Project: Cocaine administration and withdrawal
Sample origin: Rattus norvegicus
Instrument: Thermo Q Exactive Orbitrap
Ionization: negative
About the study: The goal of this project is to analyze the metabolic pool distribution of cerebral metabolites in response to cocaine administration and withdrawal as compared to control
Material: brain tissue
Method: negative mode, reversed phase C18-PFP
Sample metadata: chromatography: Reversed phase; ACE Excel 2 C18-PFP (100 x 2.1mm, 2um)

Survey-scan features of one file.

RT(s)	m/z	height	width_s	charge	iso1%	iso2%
369	306.3	1.8e4	2	-	-	-
369	942.1	1.7e4	6	-	-	-
369	809.9	1.6e4	9	-	-	-
369	393.5	1.5e4	3	-	-	-
369	955.4	1.3e4	9	-	-	-
369	379.0	1.3e4	2	-	-	-
369	727.9	1.0e4	3	-	-	-
369	287.3	8.2e3	2	-	-	-
369	805.4	7.1e3	7	-	-	-
369	308.4	5.8e3	6	-	-	-
370	758.4	3.2e4	6	-	-	-
370	422.9	2.1e4	3	-	-	-
370	393.0	1.7e4	6	-	-	-
370	947.0	1.4e4	7	1	58	-
370	969.3	1.3e4	8	-	-	-
370	322.3	1.2e4	4	-	-	-
370	565.7	1.1e4	7	-	-	-
370	686.9	1.0e4	4	-	-	-
370	417.3	1.0e4	3	-	-	-
370	752.7	9.3e3	6	-	-	-
370	465.5	8.5e3	6	1	45	-
370	394.3	8.3e3	7	-	-	-
370	909.5	7.9e3	3	-	-	-
370	795.8	6.0e3	6	-	-	-
370	891.4	2.1e4	7	-	-	-
370	719.7	1.6e4	7	-	-	-
370	884.6	1.2e4	9	-	-	-
370	667.5	1.1e4	4	-	-	-
370	708.8	9.4e3	9	-	-	-
370	806.2	7.3e3	3	-	-	-
370	643.3	6.5e3	15	-	-	-
371	760.6	2.9e4	14	-	-	-
371	900.3	2.7e4	16	-	-	-
371	561.6	1.9e4	10	1	49	-
371	944.4	1.6e4	7	-	-	-
371	706.4	1.5e4	2	1	28	-
371	964.6	1.3e4	6	-	-	-
371	790.8	1.2e4	4	-	-	-
371	850.9	9.7e3	6	-	-	-
371	825.8	9.6e3	7	-	-	-
371	880.6	9.5e3	6	-	-	-
371	871.5	9.0e3	6	-	-	-
371	827.6	8.7e3	6	-	-	-
371	808.1	8.3e3	4	-	-	-
371	750.5	7.3e3	7	-	-	-
371	625.9	7.1e3	7	-	-	-
371	949.8	6.9e3	4	-	-	-
371	533.5	6.5e3	9	-	-	-
371	855.4	6.4e3	3	-	-	-
371	425.3	1.8e4	2	1	41	21
371	675.8	1.6e4	6	1	46	-
371	946.0	1.4e4	10	-	-	-
371	931.9	1.2e4	6	-	-	-
371	720.6	1.2e4	4	1	64	-
371	754.7	8.8e3	3	-	-	-
371	770.8	8.7e3	3	-	-	-
371	357.0	8.6e3	2	-	-	-
371	678.5	6.7e3	6	-	-	-
371	893.1	6.6e3	3	-	-	-
371	866.4	6.2e3	8	-	-	-
371	814.5	5.7e3	4	-	-	-
371	997.9	5.6e3	16	-	-	-
371	712.5	5.5e3	8	-	-	-
371	680.8	5.4e3	5	-	-	-
371	762.4	5.3e3	3	-	-	-
372	481.3	2.1e4	4	-	-	-
372	848.5	1.9e4	18	-	-	-
372	919.3	1.6e4	3	-	-	-
372	441.4	1.6e4	3	1	23	-
372	966.7	1.2e4	7	-	-	-
372	985.1	1.2e4	5	-	-	-
372	868.2	7.2e3	8	-	-	-
372	908.5	6.9e3	8	-	-	-
372	786.9	6.3e3	5	-	-	-
372	361.3	5.6e3	2	-	-	-
372	912.2	2.7e4	10	-	-	-
372	716.6	2.4e4	13	-	-	-
372	914.2	2.3e4	8	-	-	-
372	894.3	1.6e4	2	-	-	-
372	931.4	1.3e4	2	-	-	-
372	856.5	1.3e4	7	-	-	-
372	943.2	1.3e4	10	-	-	-
372	988.7	1.2e4	7	-	-	-
372	677.7	7.7e3	3	-	-	-
372	951.0	7.7e3	3	-	-	-
372	999.7	6.9e3	10	-	-	-
372	535.3	6.7e3	2	-	-	-
372	748.5	6.6e3	5	-	-	-
372	733.7	6.3e3	4	1	30	-
372	780.6	6.2e3	6	-	-	-
372	834.6	2.0e4	7	1	79	-
372	843.1	1.6e4	4	1	44	-
372	773.3	1.5e4	2	-	-	-
372	910.2	1.5e4	12	-	-	-
372	826.8	1.4e4	2	-	-	-
372	967.4	1.2e4	5	1	93	-
372	923.5	1.2e4	5	-	-	-
372	744.4	1.2e4	4	-	-	-
372	698.6	1.1e4	9	-	-	-
372	993.9	1.1e4	7	-	-	-
372	666.7	9.4e3	5	-	-	-
372	867.5	7.7e3	7	-	-	-
372	906.9	7.4e3	5	-	-	-
372	970.5	6.5e3	3	-	-	-
372	738.6	6.4e3	5	-	-	-
372	685.9	6.2e3	5	-	-	-
373	959.0	3.3e4	8	-	-	-
373	811.7	3.2e4	39	-	-	-
373	730.1	2.6e4	6	-	-	-
373	894.8	2.3e4	4	-	-	-
373	354.9	2.3e4	3	-	-	-
373	924.2	1.6e4	5	-	-	-
373	372.6	1.4e4	2	-	-	-
373	971.6	1.3e4	2	1	94	-
373	883.4	1.3e4	12	-	-	-
373	929.0	1.2e4	7	-	-	-
373	961.0	1.2e4	4	-	-	-
373	920.5	1.1e4	7	-	-	-
373	842.5	9.7e3	4	-	-	-
373	830.9	9.6e3	4	-	-	-
373	482.4	8.5e3	5	-	-	-
373	813.7	7.0e3	8	-	-	-
373	479.6	5.7e3	3	-	-	-
373	523.4	5.6e3	6	1	39	-
373	980.0	3.0e4	10	-	-	-
373	399.0	2.6e4	3	-	-	-
373	956.6	2.5e4	8	-	-	-
373	942.5	1.2e4	5	-	-	-
373	962.9	1.2e4	4	1	72	-
373	373.3	1.1e4	5	-	-	-
373	883.6	1.1e4	5	-	-	-
373	853.6	8.3e3	6	-	-	-
373	739.7	5.7e3	7	-	-	-
374	939.3	2.9e4	5	1	38	-
374	115.0	2.0e4	46	1	16	-
374	329.1	1.3e4	3	-	-	-
374	968.8	1.1e4	4	-	-	-
374	922.6	1.0e4	5	-	-	-
374	992.1	9.3e3	7	1	91	-
374	828.7	8.3e3	7	1	58	-
374	978.3	2.3e4	2	1	69	-
374	911.4	1.5e4	2	-	-	-
374	972.2	1.4e4	2	-	-	-
374	977.4	1.1e4	7	-	-	-
374	691.2	1.1e4	1	-	-	-
374	796.4	1.0e4	3	-	-	-
374	926.5	9.8e3	2	1	74	-
374	793.0	8.9e3	2	-	-	-
374	961.9	7.8e3	2	-	-	-
374	778.6	6.7e3	2	-	-	-
374	976.2	6.5e3	2	-	-	-
374	414.8	6.4e3	4	-	-	-
375	941.6	1.1e4	6	-	-	-
375	965.7	9.8e3	2	-	-	-
375	997.8	8.4e3	4	1	92	-
375	794.0	7.8e3	3	1	77	-
375	819.4	7.6e3	5	-	-	-
375	948.8	7.5e3	6	-	-	-
375	264.3	5.4e3	5	-	-	-
375	982.4	8.5e3	4	1	79	-
375	418.7	7.4e3	5	-	-	-
375	498.7	7.1e3	4	-	-	-
375	754.8	6.1e3	3	-	-	-
375	881.5	6.1e3	2	-	-	-
376	440.6	3.1e4	5	-	-	-
376	272.8	1.7e4	6	-	-	-
376	286.8	1.1e4	5	-	-	-
376	242.9	5.9e3	6	-	-	-
376	438.7	5.3e3	7	-	-	-
376	356.7	3.2e4	4	1	9	-
376	484.6	3.0e4	4	-	-	-
376	334.8	2.7e4	4	-	-	-
376	250.7	2.3e4	6	-	-	-
376	101.0	1.9e4	9	-	-	-
376	506.9	1.8e4	4	-	-	-
376	185.0	1.7e4	9	-	-	-
376	612.9	1.6e4	3	1	23	-
376	824.8	1.5e4	4	-	-	-
376	347.9	1.1e4	3	-	-	-
376	167.0	1.1e4	8	-	-	-
376	189.0	1.0e4	7	-	-	-
376	348.8	8.0e3	5	-	-	-
376	590.6	7.5e3	4	-	-	-
376	454.5	6.7e3	4	-	-	-
376	416.9	6.7e3	6	-	-	-
376	431.8	6.1e3	3	-	-	-
377	228.9	1.6e4	8	-	-	-
377	145.0	1.6e4	8	-	-	-
377	370.7	1.3e4	4	1	17	-
377	378.8	1.1e4	4	-	-	-
377	439.9	8.8e3	4	-	-	-
377	348.6	7.1e3	6	-	-	-
377	264.9	5.9e3	5	-	-	-
377	389.8	5.9e3	5	-	-	-
378	436.9	8.8e3	5	-	-	-
379	356.1	6.4e3	4	-	-	-
379	372.9	6.9e3	7	-	-	-
380	350.8	5.8e3	6	1	30	-
380	266.9	5.9e3	5	-	-	-
382	244.9	5.8e3	7	-	-	-
